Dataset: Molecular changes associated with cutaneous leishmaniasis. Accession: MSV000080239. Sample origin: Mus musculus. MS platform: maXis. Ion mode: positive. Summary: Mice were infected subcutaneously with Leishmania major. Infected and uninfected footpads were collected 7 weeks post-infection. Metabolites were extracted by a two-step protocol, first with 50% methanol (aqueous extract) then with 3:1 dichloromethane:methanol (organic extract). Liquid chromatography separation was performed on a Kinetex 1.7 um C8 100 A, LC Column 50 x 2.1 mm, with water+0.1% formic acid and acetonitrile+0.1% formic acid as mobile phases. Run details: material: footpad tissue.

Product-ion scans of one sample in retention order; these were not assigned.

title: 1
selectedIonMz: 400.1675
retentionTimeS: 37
peakList:
- x: 90.055
  int: 20
- x: 94.041
  int: 6
- x: 132.077
  int: 14
- x: 137.046
  int: 100
- x: 138.052
  int: 8
- x: 181.984
  int: 5

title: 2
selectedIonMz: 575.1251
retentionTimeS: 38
peakList:
- x: 84.044
  int: 9
- x: 84.082
  int: 11
- x: 112.050
  int: 6
- x: 136.061
  int: 7
- x: 137.045
  int: 22
- x: 142.948
  int: 5
- x: 160.923
  int: 5
- x: 162.068
  int: 4
- x: 164.932
  int: 5
- x: 169.986
  int: 9
- x: 174.039
  int: 8
- x: 175.004
  int: 13
- x: 175.043
  int: 5
- x: 180.902
  int: 9
- x: 185.959
  int: 14
- x: 193.002
  int: 8
- x: 196.082
  int: 5
- x: 213.084
  int: 4
- x: 218.154
  int: 4
- x: 228.941
  int: 5
- x: 262.036
  int: 6
- x: 284.026
  int: 6
- x: 307.045
  int: 100
- x: 307.082
  int: 5
- x: 308.047
  int: 10
- x: 315.962
  int: 4
- x: 359.124
  int: 5
- x: 403.864
  int: 5

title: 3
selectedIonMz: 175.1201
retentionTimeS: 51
peakList:
- x: 77.000
  int: 23
- x: 78.993
  int: 5
- x: 79.023
  int: 4
- x: 86.004
  int: 82
- x: 86.087
  int: 5
- x: 88.001
  int: 4
- x: 95.009
  int: 100
- x: 95.124
  int: 4
- x: 96.002
  int: 6
- x: 97.995
  int: 8
- x: 102.953
  int: 5
- x: 104.016
  int: 18
- x: 107.002
  int: 13
- x: 116.006
  int: 71
- x: 116.071
  int: 11
- x: 118.000
  int: 10
- x: 125.012
  int: 18
- x: 129.013
  int: 6
- x: 130.102
  int: 5
- x: 143.071
  int: 4
- x: 175.121
  int: 31

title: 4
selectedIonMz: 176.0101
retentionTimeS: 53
peakList:
- x: 76.999
  int: 25
- x: 79.020
  int: 5
- x: 86.004
  int: 90
- x: 95.010
  int: 100
- x: 96.006
  int: 11
- x: 100.981
  int: 9
- x: 104.016
  int: 17
- x: 107.002
  int: 14
- x: 116.007
  int: 55
- x: 116.067
  int: 5
- x: 118.000
  int: 8
- x: 125.012
  int: 20
- x: 130.098
  int: 7
- x: 146.010
  int: 5

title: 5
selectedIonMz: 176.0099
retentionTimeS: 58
peakList:
- x: 76.998
  int: 21
- x: 86.004
  int: 33
- x: 95.009
  int: 100
- x: 104.014
  int: 12
- x: 107.000
  int: 5
- x: 116.005
  int: 16
- x: 125.010
  int: 12

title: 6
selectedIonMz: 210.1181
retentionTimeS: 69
peakList:
- x: 79.022
  int: 14
- x: 85.062
  int: 6
- x: 86.096
  int: 100
- x: 88.100
  int: 8
- x: 97.062
  int: 7
- x: 99.958
  int: 4
- x: 104.908
  int: 6
- x: 109.979
  int: 6
- x: 114.065
  int: 11
- x: 120.042
  int: 8
- x: 122.068
  int: 8
- x: 122.943
  int: 11
- x: 132.102
  int: 49
- x: 161.015
  int: 10
- x: 178.062
  int: 6

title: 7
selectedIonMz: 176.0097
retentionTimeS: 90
peakList:
- x: 77.000
  int: 35
- x: 79.022
  int: 8
- x: 84.960
  int: 12
- x: 86.005
  int: 46
- x: 95.010
  int: 100
- x: 96.012
  int: 5
- x: 104.013
  int: 24
- x: 107.001
  int: 19
- x: 107.996
  int: 4
- x: 109.105
  int: 5
- x: 116.007
  int: 46
- x: 125.011
  int: 29
- x: 129.007
  int: 8

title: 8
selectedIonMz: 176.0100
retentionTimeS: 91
peakList:
- x: 76.999
  int: 24
- x: 84.961
  int: 9
- x: 86.004
  int: 44
- x: 95.009
  int: 100
- x: 96.004
  int: 4
- x: 104.013
  int: 14
- x: 107.004
  int: 7
- x: 108.959
  int: 4
- x: 108.996
  int: 9
- x: 116.006
  int: 21
- x: 116.994
  int: 5
- x: 118.997
  int: 4
- x: 125.011
  int: 11
- x: 135.007
  int: 5
- x: 146.006
  int: 10

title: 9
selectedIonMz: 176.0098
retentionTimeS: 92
peakList:
- x: 76.999
  int: 18
- x: 77.991
  int: 5
- x: 84.960
  int: 13
- x: 86.004
  int: 53
- x: 86.998
  int: 7
- x: 95.010
  int: 100
- x: 96.006
  int: 5
- x: 101.001
  int: 5
- x: 104.014
  int: 28
- x: 107.000
  int: 11
- x: 116.006
  int: 42
- x: 125.012
  int: 22

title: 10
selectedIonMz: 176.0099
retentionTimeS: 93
peakList:
- x: 76.999
  int: 31
- x: 77.999
  int: 6
- x: 84.960
  int: 11
- x: 86.005
  int: 61
- x: 95.010
  int: 100
- x: 96.006
  int: 4
- x: 104.015
  int: 26
- x: 107.001
  int: 5
- x: 116.006
  int: 33
- x: 117.001
  int: 6
- x: 125.011
  int: 20

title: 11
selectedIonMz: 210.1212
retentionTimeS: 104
peakList:
- x: 79.023
  int: 24
- x: 84.959
  int: 19
- x: 86.004
  int: 16
- x: 86.097
  int: 100
- x: 88.935
  int: 5
- x: 95.053
  int: 13
- x: 97.063
  int: 7
- x: 100.945
  int: 13
- x: 116.946
  int: 9
- x: 116.999
  int: 11
- x: 134.058
  int: 9
- x: 134.920
  int: 10
- x: 136.898
  int: 9
- x: 136.950
  int: 10
- x: 143.006
  int: 8

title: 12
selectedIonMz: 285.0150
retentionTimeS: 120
peakList:
- x: 76.935
  int: 11
- x: 117.059
  int: 31
- x: 118.064
  int: 100
- x: 118.941
  int: 10
- x: 120.938
  int: 10
- x: 133.001
  int: 10
- x: 133.083
  int: 11
- x: 134.976
  int: 17
- x: 136.060
  int: 12
- x: 142.022
  int: 18
- x: 143.078
  int: 18
- x: 144.083
  int: 42
- x: 146.060
  int: 100
- x: 146.998
  int: 13
- x: 147.062
  int: 12
- x: 152.991
  int: 18
- x: 154.968
  int: 12
- x: 159.089
  int: 17
- x: 162.975
  int: 11
- x: 163.970
  int: 11
- x: 170.064
  int: 13
- x: 183.205
  int: 15
- x: 185.962
  int: 10
- x: 188.071
  int: 78
- x: 190.082
  int: 11
- x: 193.997
  int: 12
- x: 225.010
  int: 10
- x: 240.144
  int: 11

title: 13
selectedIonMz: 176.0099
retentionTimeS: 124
peakList:
- x: 77.000
  int: 29
- x: 77.987
  int: 6
- x: 81.068
  int: 4
- x: 84.961
  int: 18
- x: 85.912
  int: 4
- x: 86.005
  int: 67
- x: 88.953
  int: 4
- x: 95.010
  int: 100
- x: 96.008
  int: 6
- x: 100.988
  int: 4
- x: 104.014
  int: 36
- x: 107.998
  int: 6
- x: 116.006
  int: 47
- x: 117.003
  int: 7
- x: 118.017
  int: 4
- x: 125.010
  int: 22
- x: 128.989
  int: 4
- x: 133.008
  int: 4

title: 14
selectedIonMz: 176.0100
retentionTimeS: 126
peakList:
- x: 76.998
  int: 22
- x: 77.995
  int: 4
- x: 84.960
  int: 14
- x: 86.004
  int: 60
- x: 87.004
  int: 10
- x: 95.010
  int: 100
- x: 96.010
  int: 6
- x: 104.015
  int: 20
- x: 108.994
  int: 7
- x: 116.007
  int: 49
- x: 117.999
  int: 8
- x: 120.005
  int: 5
- x: 125.012
  int: 23
- x: 146.006
  int: 4

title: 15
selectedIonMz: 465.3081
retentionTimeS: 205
peakList:
- x: 86.097
  int: 11
- x: 104.109
  int: 5
- x: 125.001
  int: 11
- x: 125.071
  int: 7
- x: 126.053
  int: 5
- x: 184.074
  int: 26
- x: 208.148
  int: 7
- x: 209.130
  int: 8
- x: 218.132
  int: 8
- x: 275.178
  int: 8
- x: 292.202
  int: 22
- x: 293.187
  int: 6
- x: 302.185
  int: 9
- x: 376.260
  int: 100
- x: 377.262
  int: 25
- x: 394.271
  int: 5

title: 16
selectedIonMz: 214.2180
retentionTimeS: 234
peakList:
- x: 79.052
  int: 9
- x: 86.064
  int: 10
- x: 94.076
  int: 6
- x: 107.063
  int: 14
- x: 119.977
  int: 6
- x: 133.955
  int: 5
- x: 214.217
  int: 100

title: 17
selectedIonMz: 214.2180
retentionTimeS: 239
peakList:
- x: 82.069
  int: 7
- x: 84.081
  int: 4
- x: 86.056
  int: 5
- x: 91.054
  int: 6
- x: 93.074
  int: 7
- x: 94.071
  int: 8
- x: 107.086
  int: 7
- x: 123.115
  int: 8
- x: 128.985
  int: 5
- x: 129.050
  int: 10
- x: 131.004
  int: 8
- x: 131.086
  int: 9
- x: 156.983
  int: 8
- x: 170.187
  int: 8
- x: 175.014
  int: 6
- x: 177.163
  int: 14
- x: 178.165
  int: 5
- x: 214.220
  int: 100

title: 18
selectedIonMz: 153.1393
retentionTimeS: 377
peakList:
- x: 82.042
  int: 15
- x: 95.058
  int: 5
- x: 107.087
  int: 16
- x: 124.085
  int: 12
- x: 125.108
  int: 20
- x: 126.110
  int: 13
- x: 133.971
  int: 16
- x: 153.141
  int: 100
